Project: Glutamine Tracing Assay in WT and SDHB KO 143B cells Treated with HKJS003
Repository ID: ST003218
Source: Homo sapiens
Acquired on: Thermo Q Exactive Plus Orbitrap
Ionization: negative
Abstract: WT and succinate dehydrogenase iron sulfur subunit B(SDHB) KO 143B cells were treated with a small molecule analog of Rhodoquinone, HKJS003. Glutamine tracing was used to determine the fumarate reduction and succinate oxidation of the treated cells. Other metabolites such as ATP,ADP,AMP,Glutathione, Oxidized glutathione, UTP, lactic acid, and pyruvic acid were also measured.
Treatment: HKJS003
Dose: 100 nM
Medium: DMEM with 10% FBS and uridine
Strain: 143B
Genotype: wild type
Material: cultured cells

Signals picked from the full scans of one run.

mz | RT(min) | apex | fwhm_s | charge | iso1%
106.040 | 0.08 | 9.9e6 | 4 | - | -
166.053 | 0.16 | 8.3e5 | 7 | - | -
105.988 | 0.18 | 8.9e5 | 9 | - | -
106.040 | 0.30 | 9.6e6 | 15 | - | -
91.029 | 0.30 | 1.1e6 | 9 | - | -
120.056 | 0.30 | 8.1e5 | 20 | - | -
148.051 | 0.30 | 6.5e5 | 16 | - | -
116.927 | 0.35 | 1.5e6 | 16 | - | -
107.035 | 0.45 | 2.4e6 | 6 | - | -
83.024 | 0.47 | 2.4e6 | 10 | - | -
91.029 | 0.50 | 1.0e6 | 10 | - | -
85.998 | 0.50 | 6.6e5 | 7 | - | -
166.054 | 0.55 | 8.0e5 | 20 | - | -
93.033 | 0.55 | 5.3e5 | 12 | - | -
91.029 | 0.62 | 1.1e6 | 4 | - | -
106.040 | 0.64 | 9.9e6 | 12 | - | -
83.024 | 0.64 | 2.8e6 | 38 | - | -
85.998 | 0.64 | 6.9e5 | 6 | - | -
136.051 | 0.64 | 5.4e5 | 13 | - | -
129.091 | 0.67 | 5.4e5 | 19 | - | -
128.034 | 0.74 | 8.4e5 | 12 | - | -
85.998 | 0.74 | 6.8e5 | 6 | - | -
106.040 | 0.76 | 7.6e6 | 6 | - | -
91.029 | 0.76 | 9.0e5 | 9 | - | -
116.927 | 0.81 | 1.6e6 | 22 | - | -
136.051 | 0.84 | 5.7e5 | 13 | - | -
85.998 | 0.89 | 6.5e5 | 9 | - | -
93.033 | 0.93 | 5.4e5 | 20 | - | -
129.091 | 0.96 | 5.8e5 | 36 | - | -
128.034 | 0.98 | 8.7e5 | 18 | - | -
106.040 | 1.01 | 8.8e6 | 4 | - | -
80.964 | 1.01 | 7.5e5 | 16 | - | -
85.998 | 1.01 | 6.3e5 | 7 | - | -
82.029 | 1.03 | 8.9e5 | 41 | - | -
106.040 | 1.10 | 8.2e6 | 6 | - | -
166.053 | 1.10 | 8.2e5 | 25 | - | -
116.927 | 1.15 | 1.3e6 | 7 | - | -
85.998 | 1.15 | 6.7e5 | 29 | - | -
118.040 | 1.28 | 7.9e5 | 15 | - | -
106.040 | 1.30 | 1.2e7 | 18 | - | -
107.035 | 1.30 | 4.5e6 | 20 | - | -
83.024 | 1.30 | 3.5e6 | 71 | - | -
91.029 | 1.30 | 1.3e6 | 38 | - | -
120.056 | 1.30 | 9.8e5 | 76 | 1 | 6
148.051 | 1.30 | 9.1e5 | 55 | - | -
116.927 | 1.35 | 1.4e6 | 41 | - | -
128.034 | 1.37 | 8.8e5 | 22 | - | -
128.034 | 1.49 | 8.4e5 | 6 | - | -
91.029 | 1.49 | 8.3e5 | 6 | - | -
82.029 | 1.59 | 6.6e5 | 19 | - | -
106.040 | 1.62 | 1.0e7 | 10 | - | -
91.029 | 1.62 | 1.0e6 | 7 | - | -
85.998 | 1.62 | 5.4e5 | 55 | - | -
93.033 | 1.76 | 5.7e5 | 113 | - | -
166.054 | 1.79 | 8.8e5 | 67 | - | -
105.988 | 1.79 | 6.4e5 | 20 | - | -
819.520 | 1.88 | 7.2e5 | 9 | 1 | 56
773.535 | 1.88 | 6.5e5 | 9 | 1 | 51
157.123 | 1.91 | 2.3e6 | 14 | - | -
747.520 | 1.91 | 5.9e5 | 9 | 1 | 64
885.551 | 1.93 | 1.1e6 | 9 | 1 | 49
883.536 | 1.93 | 6.7e5 | 7 | 1 | 48
473.283 | 1.94 | 1.5e6 | 10 | 1 | 32
132.056 | 1.96 | 2.2e6 | 48 | - | -
265.148 | 1.96 | 1.5e6 | 9 | 1 | 13
281.249 | 2.00 | 2.5e6 | 11 | 1 | 19
106.040 | 2.03 | 1.2e7 | 33 | - | -
253.217 | 2.03 | 2.4e6 | 9 | 1 | 17
248.080 | 2.03 | 1.5e6 | 10 | 2 | 26
241.217 | 2.03 | 1.2e6 | 10 | 1 | 16
846.588 | 2.03 | 1.0e6 | 23 | 1 | 46
818.557 | 2.03 | 9.0e5 | 16 | 1 | 56
225.186 | 2.03 | 5.4e5 | 8 | 1 | 11
227.201 | 2.05 | 2.0e6 | 10 | 1 | 14
820.573 | 2.05 | 1.5e6 | 24 | 1 | 49
792.541 | 2.05 | 1.1e6 | 17 | 1 | 45
374.245 | 2.06 | 9.7e5 | 7 | 1 | 24
199.170 | 2.10 | 9.9e5 | 12 | 1 | 13
82.029 | 2.12 | 9.6e5 | 43 | - | -
329.191 | 2.20 | 6.2e5 | 7 | 1 | 22
157.123 | 2.22 | 4.2e6 | 87 | - | -
192.048 | 2.24 | 3.6e7 | 7 | 1 | 11
333.092 | 2.25 | 2.4e7 | 7 | 1 | 17
289.102 | 2.25 | 7.3e6 | 7 | 1 | 15
667.191 | 2.27 | 5.2e5 | 6 | 1 | 41
556.326 | 2.30 | 6.4e5 | 9 | 1 | 28
115.075 | 2.32 | 5.3e5 | 43 | - | -
129.091 | 2.41 | 8.2e5 | 61 | 1 | 7
128.034 | 2.44 | 9.2e5 | 141 | - | -
166.054 | 2.49 | 7.8e5 | 17 | - | -
101.060 | 2.49 | 5.9e5 | 103 | - | -
285.126 | 2.49 | 9.2e5 | 5 | 1 | 16
129.055 | 2.51 | 3.5e7 | 6 | 1 | 6
115.075 | 2.51 | 8.1e5 | 286 | 1 | 8
236.093 | 2.51 | 1.4e6 | 4 | 1 | 13
526.166 | 2.51 | 7.8e5 | 4 | 1 | 29
202.108 | 2.53 | 1.8e6 | 6 | 1 | 9
136.051 | 2.58 | 7.7e5 | 17 | - | -
107.035 | 2.63 | 5.0e6 | 12 | - | -
82.029 | 2.63 | 1.2e6 | 15 | - | -
106.040 | 2.73 | 1.3e7 | 15 | - | -
91.029 | 2.73 | 1.8e6 | 20 | - | -
166.054 | 2.73 | 9.2e5 | 19 | - | -
107.035 | 2.80 | 6.5e6 | 13 | 1 | 5
132.056 | 2.80 | 3.5e6 | 51 | - | -
145.051 | 2.80 | 3.0e6 | 25 | - | -
131.035 | 2.80 | 1.9e6 | 23 | 1 | 7
120.056 | 2.80 | 1.6e6 | 49 | - | -
118.040 | 2.80 | 1.5e6 | 23 | 1 | 6
130.040 | 2.80 | 1.4e6 | 23 | - | -
148.051 | 2.80 | 1.2e6 | 25 | 1 | 8
122.035 | 2.80 | 9.8e5 | 25 | - | -
90.008 | 2.80 | 8.0e5 | 19 | - | -
175.062 | 2.80 | 7.0e5 | 23 | - | -
144.056 | 2.80 | 5.9e5 | 23 | - | -
93.008 | 2.80 | 5.5e5 | 25 | - | -
129.091 | 2.87 | 5.5e5 | 39 | - | -
115.039 | 2.92 | 2.3e6 | 22 | 1 | 6
80.964 | 2.92 | 8.0e5 | 209 | - | -
83.024 | 2.99 | 3.5e6 | 41 | - | -
82.029 | 2.99 | 1.1e6 | 35 | - | -
148.051 | 2.99 | 8.6e5 | 23 | - | -
134.046 | 3.09 | 6.8e5 | 23 | - | -
106.040 | 3.16 | 1.2e7 | 6 | - | -
190.054 | 3.21 | 1.1e6 | 31 | - | -
353.049 | 3.31 | 3.7e6 | 13 | 1 | 21
106.040 | 3.38 | 9.6e6 | 4 | - | -
136.051 | 3.41 | 5.9e5 | 9 | - | -
106.040 | 3.50 | 1.2e7 | 17 | - | -
83.024 | 3.50 | 3.6e6 | 32 | - | -
82.029 | 3.50 | 1.2e6 | 64 | 1 | 4
136.051 | 3.50 | 7.6e5 | 10 | 1 | 6
454.112 | 3.53 | 1.1e6 | 41 | - | -
166.054 | 3.53 | 1.0e6 | 20 | - | -
157.123 | 3.62 | 2.5e6 | 45 | - | -
183.066 | 3.62 | 6.3e5 | 15 | 1 | 11
129.091 | 3.62 | 5.7e5 | 19 | 1 | 10
168.066 | 3.87 | 1.7e6 | 14 | 1 | 9
106.040 | 4.04 | 1.1e7 | 19 | - | -
132.056 | 4.06 | 2.4e6 | 39 | - | -
136.051 | 4.06 | 7.1e5 | 26 | - | -
90.008 | 4.06 | 5.4e5 | 28 | - | -
111.019 | 4.11 | 5.3e6 | 15 | 1 | 4
129.091 | 4.20 | 5.7e5 | 30 | - | -
220.101 | 4.33 | 2.0e6 | 19 | - | -
87.007 | 4.33 | 1.6e6 | 19 | 1 | 4
166.054 | 4.33 | 9.6e5 | 50 | - | -
83.024 | 4.35 | 2.0e6 | 12 | - | -
128.034 | 4.35 | 8.5e5 | 30 | - | -
106.040 | 4.47 | 1.0e7 | 4 | - | -
132.056 | 4.47 | 2.2e6 | 16 | - | -
218.103 | 4.52 | 5.1e7 | 23 | 1 | 10
437.215 | 4.52 | 2.7e6 | 17 | 1 | 21
281.099 | 4.52 | 1.6e6 | 27 | 1 | 10
130.040 | 4.52 | 8.8e5 | 25 | - | -
322.077 | 4.52 | 5.2e5 | 24 | 1 | 11
83.024 | 4.54 | 3.4e6 | 11 | - | -
157.123 | 4.54 | 2.4e6 | 17 | - | -
88.039 | 4.54 | 7.5e5 | 24 | - | -
118.040 | 4.57 | 1.2e6 | 19 | - | -
148.051 | 4.57 | 9.4e5 | 48 | 1 | 11
240.085 | 4.57 | 6.4e5 | 23 | - | -
146.081 | 4.57 | 6.3e5 | 22 | - | -
91.029 | 4.64 | 1.2e6 | 7 | - | -
307.113 | 4.66 | 7.6e5 | 27 | - | -
106.040 | 4.71 | 1.2e7 | 11 | - | -
148.051 | 4.71 | 1.0e6 | 4 | - | -
112.050 | 4.76 | 8.0e5 | 20 | - | -
181.050 | 4.78 | 1.7e6 | 16 | 1 | 10
462.174 | 4.79 | 9.2e5 | 10 | 1 | 21
157.123 | 4.80 | 2.3e6 | 13 | - | -
107.035 | 4.88 | 5.4e6 | 27 | - | -
132.056 | 4.88 | 3.2e6 | 17 | - | -
190.072 | 4.88 | 1.6e6 | 16 | 1 | 7
118.040 | 4.88 | 1.2e6 | 17 | 1 | 7
82.029 | 4.88 | 1.2e6 | 46 | - | -
148.051 | 4.88 | 1.1e6 | 14 | - | -
147.044 | 4.88 | 1.0e6 | 14 | 1 | 13
121.051 | 4.88 | 9.2e5 | 46 | - | -
136.051 | 4.88 | 8.4e5 | 19 | - | -
164.071 | 4.90 | 2.9e7 | 14 | 1 | 10
111.019 | 4.90 | 4.3e6 | 17 | 1 | 6
80.964 | 4.90 | 6.9e5 | 39 | - | -
243.062 | 4.90 | 8.8e6 | 15 | 1 | 10
306.058 | 4.90 | 4.6e6 | 17 | 1 | 10
279.039 | 4.90 | 1.2e6 | 13 | 1 | 9
408.142 | 4.92 | 2.6e6 | 11 | 1 | 21
555.239 | 4.92 | 5.4e5 | 17 | 1 | 30
89.023 | 4.97 | 2.4e6 | 6 | - | -
89.023 | 5.04 | 1.7e7 | 4 | - | -
89.023 | 5.11 | 9.1e7 | 6 | - | -
83.024 | 5.11 | 3.2e6 | 10 | - | -
132.056 | 5.11 | 2.8e6 | 16 | - | -
122.035 | 5.11 | 8.8e5 | 4 | - | -
110.035 | 5.11 | 5.6e5 | 6 | - | -
76.969 | 5.14 | 6.0e5 | 81 | - | -
89.023 | 5.21 | 1.7e8 | 10 | - | -
166.053 | 5.21 | 1.0e6 | 14 | - | -
132.056 | 5.23 | 2.2e6 | 6 | - | -
187.041 | 5.26 | 1.1e7 | 13 | 1 | 7
